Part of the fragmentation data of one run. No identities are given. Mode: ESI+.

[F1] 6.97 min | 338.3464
1) 83.085 = 167
2) 111.116 = 167
3) 114.093 = 157
4) 128.108 = 97
5) 153.053 = 146
6) 170.154 = 146
7) 194.100 = 113
8) 218.921 = 86
9) 223.202 = 113
10) 235.104 = 140
11) 243.045 = 162
12) 255.146 = 92
13) 261.053 = 146
14) 267.198 = 151
15) 282.172 = 113
16) 284.175 = 119
17) 301.302 = 97
18) 311.188 = 103
19) 316.014 = 146
20) 321.327 = 124
21) 322.300 = 108
22) 329.213 = 292
23) 336.205 = 173
24) 338.347 = 999

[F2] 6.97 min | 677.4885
1) 97.930 = 66
2) 163.078 = 95
3) 171.008 = 70
4) 183.069 = 66
5) 184.084 = 104
6) 191.014 = 57
7) 212.121 = 79
8) 215.066 = 95
9) 233.030 = 85
10) 260.956 = 66
11) 261.044 = 66
12) 266.295 = 104
13) 312.293 = 70
14) 318.076 = 70
15) 329.981 = 66
16) 337.116 = 57
17) 347.249 = 70
18) 355.108 = 92
19) 363.214 = 66
20) 364.266 = 82
21) 367.188 = 60
22) 438.821 = 114
23) 484.971 = 76
24) 530.269 = 73
25) 537.492 = 89
26) 538.528 = 493
27) 540.919 = 73
28) 547.964 = 104
29) 599.283 = 85
30) 629.060 = 95
31) 641.170 = 60
32) 649.023 = 66
33) 659.372 = 76
34) 661.205 = 70
35) 671.071 = 66
36) 677.491 = 999

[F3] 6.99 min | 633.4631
1) 87.045 = 99
2) 117.096 = 99
3) 124.085 = 58
4) 127.075 = 75
5) 166.065 = 92
6) 211.065 = 58
7) 218.001 = 65
8) 224.064 = 58
9) 249.081 = 82
10) 270.082 = 58
11) 272.956 = 68
12) 297.160 = 75
13) 303.241 = 95
14) 309.116 = 58
15) 335.130 = 88
16) 338.117 = 85
17) 361.998 = 71
18) 416.261 = 78
19) 420.928 = 99
20) 423.328 = 71
21) 432.180 = 78
22) 437.240 = 82
23) 481.253 = 71
24) 492.138 = 99
25) 499.162 = 85
26) 543.217 = 82
27) 570.954 = 82
28) 586.394 = 78
29) 608.233 = 61
30) 628.769 = 95
31) 630.087 = 95
32) 630.504 = 85
33) 631.246 = 61
34) 631.354 = 85
35) 631.431 = 78
36) 633.459 = 999

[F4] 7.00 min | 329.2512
1) 93.072 = 49
2) 95.088 = 92
3) 105.072 = 49
4) 108.096 = 98
5) 117.075 = 56
6) 121.103 = 68
7) 123.120 = 103
8) 124.080 = 60
9) 125.066 = 64
10) 130.081 = 77
11) 131.085 = 53
12) 148.991 = 64
13) 149.063 = 81
14) 153.131 = 75
15) 155.181 = 68
16) 163.149 = 111
17) 165.167 = 49
18) 171.072 = 51
19) 175.127 = 77
20) 189.167 = 58
21) 199.117 = 49
22) 199.150 = 137
23) 215.180 = 118
24) 216.181 = 53
25) 223.158 = 79
26) 233.153 = 53
27) 235.169 = 73
28) 239.035 = 58
29) 239.240 = 124
30) 241.141 = 56
31) 259.128 = 58
32) 264.719 = 60
33) 270.223 = 51
34) 287.203 = 53
35) 308.903 = 71
36) 329.254 = 999

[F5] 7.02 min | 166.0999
1) 84.959 = 95
2) 124.089 = 880
3) 125.077 = 58
4) 125.092 = 134
5) 125.988 = 50
6) 166.100 = 999

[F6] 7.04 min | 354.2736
1) 80.952 = 436
2) 85.100 = 231
3) 111.082 = 243
4) 113.081 = 384
5) 117.076 = 397
6) 149.099 = 205
7) 183.162 = 231
8) 192.119 = 218
9) 213.118 = 243
10) 226.953 = 218
11) 230.161 = 705
12) 240.128 = 384
13) 249.118 = 308
14) 252.148 = 346
15) 257.152 = 269
16) 265.145 = 243
17) 275.240 = 269
18) 287.184 = 308
19) 293.131 = 218
20) 296.153 = 218
21) 310.317 = 436
22) 331.308 = 756
23) 338.340 = 269
24) 352.180 = 295
25) 354.272 = 999

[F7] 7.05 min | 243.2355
1) 79.056 = 110
2) 81.070 = 386
3) 83.085 = 196
4) 85.099 = 178
5) 101.064 = 141
6) 106.953 = 172
7) 111.117 = 129
8) 112.084 = 104
9) 149.117 = 129
10) 163.142 = 104
11) 164.116 = 190
12) 177.026 = 159
13) 203.128 = 190
14) 221.150 = 141
15) 224.227 = 227
16) 243.234 = 999

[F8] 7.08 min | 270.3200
1) 85.102 = 16
2) 86.105 = 14
3) 134.023 = 15
4) 191.069 = 19
5) 192.123 = 15
6) 200.916 = 19
7) 228.231 = 19
8) 230.135 = 23
9) 270.319 = 999

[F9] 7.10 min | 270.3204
1) 80.948 = 12
2) 85.102 = 56
3) 103.989 = 15
4) 138.071 = 18
5) 187.101 = 17
6) 216.084 = 13
7) 229.237 = 19
8) 230.104 = 15
9) 230.141 = 18
10) 270.320 = 999

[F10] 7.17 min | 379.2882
1) 80.951 = 75
2) 85.106 = 66
3) 125.023 = 56
4) 133.093 = 33
5) 165.095 = 46
6) 178.117 = 44
7) 179.004 = 48
8) 195.107 = 52
9) 195.125 = 48
10) 196.125 = 48
11) 209.079 = 41
12) 227.039 = 70
13) 233.152 = 44
14) 235.968 = 58
15) 259.029 = 35
16) 263.279 = 46
17) 295.244 = 44
18) 295.944 = 56
19) 316.153 = 56
20) 319.166 = 52
21) 319.260 = 44
22) 335.150 = 52
23) 337.213 = 48
24) 368.192 = 87
25) 377.168 = 54
26) 377.224 = 56
27) 377.276 = 66
28) 377.356 = 112
29) 379.289 = 999

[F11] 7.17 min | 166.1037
1) 80.948 = 39
2) 82.068 = 63
3) 83.050 = 51
4) 84.960 = 130
5) 85.043 = 60
6) 124.089 = 999
7) 125.074 = 91
8) 125.092 = 153
9) 125.929 = 49
10) 144.001 = 51
11) 162.019 = 65
12) 166.101 = 779

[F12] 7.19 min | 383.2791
1) 93.031 = 114
2) 109.107 = 111
3) 121.062 = 73
4) 123.041 = 66
5) 123.941 = 87
6) 139.003 = 87
7) 145.046 = 83
8) 169.089 = 62
9) 177.150 = 80
10) 193.086 = 59
11) 195.165 = 76
12) 215.064 = 62
13) 216.940 = 97
14) 255.112 = 94
15) 256.280 = 69
16) 259.114 = 135
17) 295.002 = 94
18) 303.163 = 80
19) 315.161 = 62
20) 325.228 = 97
21) 341.182 = 69
22) 375.975 = 66
23) 381.084 = 114
24) 381.137 = 62
25) 381.225 = 66
26) 381.262 = 55
27) 381.388 = 66
28) 383.284 = 999

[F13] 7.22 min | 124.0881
1) 83.062 = 42
2) 107.060 = 7
3) 108.044 = 12
4) 124.089 = 999

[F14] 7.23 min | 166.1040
1) 80.944 = 44
2) 81.041 = 44
3) 83.063 = 64
4) 84.045 = 108
5) 85.040 = 44
6) 124.089 = 999
7) 125.083 = 78
8) 126.064 = 49
9) 144.073 = 42
10) 166.101 = 819

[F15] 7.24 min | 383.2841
1) 84.080 = 47
2) 142.069 = 37
3) 173.140 = 42
4) 188.116 = 44
5) 195.080 = 54
6) 197.062 = 84
7) 215.190 = 47
8) 218.013 = 56
9) 245.089 = 86
10) 255.113 = 37
11) 261.176 = 47
12) 293.141 = 44
13) 314.847 = 40
14) 363.339 = 54
15) 366.669 = 44
16) 367.267 = 61
17) 381.193 = 109
18) 381.275 = 156
19) 383.280 = 999

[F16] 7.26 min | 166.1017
1) 102.975 = 37
2) 107.063 = 156
3) 124.089 = 794
4) 125.087 = 64
5) 148.079 = 53
6) 149.083 = 41
7) 166.100 = 999

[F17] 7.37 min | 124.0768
1) 83.063 = 912
2) 97.117 = 579
3) 107.061 = 999

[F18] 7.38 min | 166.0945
1) 81.050 = 50
2) 83.061 = 46
3) 84.961 = 35
4) 102.968 = 61
5) 107.047 = 42
6) 107.060 = 48
7) 124.040 = 85
8) 124.090 = 999
9) 125.079 = 138
10) 132.062 = 53
11) 143.998 = 55
12) 148.093 = 55
13) 150.088 = 53
14) 151.011 = 42

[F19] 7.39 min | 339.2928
1) 143.108 = 18
2) 148.104 = 13
3) 152.002 = 13
4) 163.080 = 13
5) 166.101 = 17
6) 168.105 = 17
7) 172.140 = 25
8) 191.023 = 19
9) 191.120 = 17
10) 219.132 = 15
11) 241.126 = 14
12) 271.118 = 17
13) 298.127 = 23
14) 305.252 = 17
15) 320.176 = 13
16) 321.143 = 15
17) 321.176 = 22
18) 323.331 = 13
19) 337.026 = 27
20) 337.110 = 999
21) 337.167 = 30
22) 337.196 = 19
23) 337.266 = 50
24) 339.292 = 184

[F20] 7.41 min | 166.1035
1) 81.043 = 60
2) 97.076 = 68
3) 108.005 = 47
4) 109.086 = 62
5) 124.089 = 852
6) 125.073 = 62
7) 125.091 = 208
8) 148.087 = 125
9) 149.070 = 60
10) 166.101 = 999

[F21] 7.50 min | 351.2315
1) 80.947 = 70
2) 83.086 = 55
3) 176.153 = 63
4) 200.055 = 53
5) 203.111 = 63
6) 204.064 = 53
7) 207.128 = 55
8) 230.095 = 43
9) 230.144 = 68
10) 233.033 = 63
11) 237.114 = 60
12) 263.125 = 55
13) 263.200 = 63
14) 289.260 = 48
15) 292.270 = 40
16) 294.267 = 45
17) 304.239 = 48
18) 315.064 = 53
19) 331.317 = 63
20) 341.107 = 60
21) 349.126 = 58
22) 351.233 = 999

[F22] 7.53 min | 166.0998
1) 120.084 = 32
2) 124.089 = 967
3) 125.069 = 54
4) 125.090 = 153
5) 148.056 = 58
6) 149.068 = 58
7) 166.100 = 999

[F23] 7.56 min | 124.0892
1) 83.061 = 21
2) 124.090 = 999

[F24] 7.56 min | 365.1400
1) 89.063 = 72
2) 111.085 = 66
3) 127.076 = 94
4) 155.103 = 55
5) 159.056 = 58
6) 193.128 = 72
7) 230.205 = 85
8) 235.863 = 44
9) 279.124 = 50
10) 289.257 = 55
11) 306.140 = 55
12) 319.231 = 66
13) 326.816 = 69
14) 333.671 = 69
15) 339.196 = 50
16) 357.248 = 77
17) 363.292 = 52
18) 365.143 = 999

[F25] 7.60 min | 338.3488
1) 80.950 = 527
2) 99.117 = 527
3) 101.071 = 555
4) 125.101 = 666
5) 127.085 = 583
6) 135.074 = 639
7) 138.068 = 666
8) 200.951 = 583
9) 245.995 = 999
10) 282.270 = 472
11) 293.263 = 611
12) 296.159 = 666
13) 309.171 = 639
14) 313.218 = 583
15) 336.033 = 527

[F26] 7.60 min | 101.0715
1) 84.090 = 55
2) 101.073 = 999

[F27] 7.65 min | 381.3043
1) 81.063 = 34
2) 90.980 = 33
3) 99.042 = 27
4) 109.103 = 86
5) 125.131 = 29
6) 134.098 = 25
7) 135.121 = 28
8) 143.116 = 22
9) 162.995 = 25
10) 164.084 = 35
11) 165.163 = 39
12) 169.033 = 28
13) 177.094 = 23
14) 184.895 = 25
15) 189.003 = 23
16) 194.051 = 33
17) 235.047 = 25
18) 235.097 = 28
19) 236.241 = 27
20) 245.113 = 35
21) 252.888 = 33
22) 255.248 = 23
23) 303.170 = 22
24) 312.844 = 33
25) 315.196 = 36
26) 325.053 = 30
27) 335.335 = 28
28) 338.346 = 27
29) 338.877 = 28
30) 339.193 = 49
31) 341.181 = 40
32) 349.780 = 39
33) 357.212 = 45
34) 379.186 = 46
35) 379.225 = 55
36) 381.305 = 999

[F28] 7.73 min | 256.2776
1) 111.117 = 895
2) 174.081 = 551
3) 215.170 = 793
4) 218.129 = 758
5) 238.251 = 655
6) 239.146 = 965
7) 251.923 = 999

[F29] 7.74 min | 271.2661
1) 85.102 = 278
2) 99.119 = 405
3) 103.076 = 316
4) 123.120 = 266
5) 149.079 = 266
6) 169.034 = 291
7) 172.098 = 316
8) 184.894 = 253
9) 228.150 = 253
10) 229.142 = 379
11) 230.146 = 999
12) 231.144 = 278
13) 252.238 = 240

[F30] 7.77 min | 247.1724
1) 124.089 = 999
2) 125.088 = 88
3) 136.090 = 90
4) 148.054 = 61
5) 148.089 = 122
6) 151.058 = 44
7) 161.965 = 66
8) 165.118 = 56
9) 184.889 = 51
10) 190.029 = 44
11) 190.099 = 39
12) 190.990 = 56
13) 206.101 = 44
14) 232.118 = 73
15) 247.175 = 130

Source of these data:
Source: Homo sapiens
Mass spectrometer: impact
Preparation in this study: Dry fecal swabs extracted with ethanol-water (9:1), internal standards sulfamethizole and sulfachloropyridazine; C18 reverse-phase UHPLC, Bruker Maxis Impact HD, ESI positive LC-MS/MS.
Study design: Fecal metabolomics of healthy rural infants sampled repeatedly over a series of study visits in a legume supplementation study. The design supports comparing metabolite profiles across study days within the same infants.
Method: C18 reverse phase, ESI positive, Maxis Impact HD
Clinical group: healthy
Time: day 18
Extract: ethanol-water (9:1)
Material: feces
Study: Malawi Legume Study
Tags: Stool, metabolomics
MassIVE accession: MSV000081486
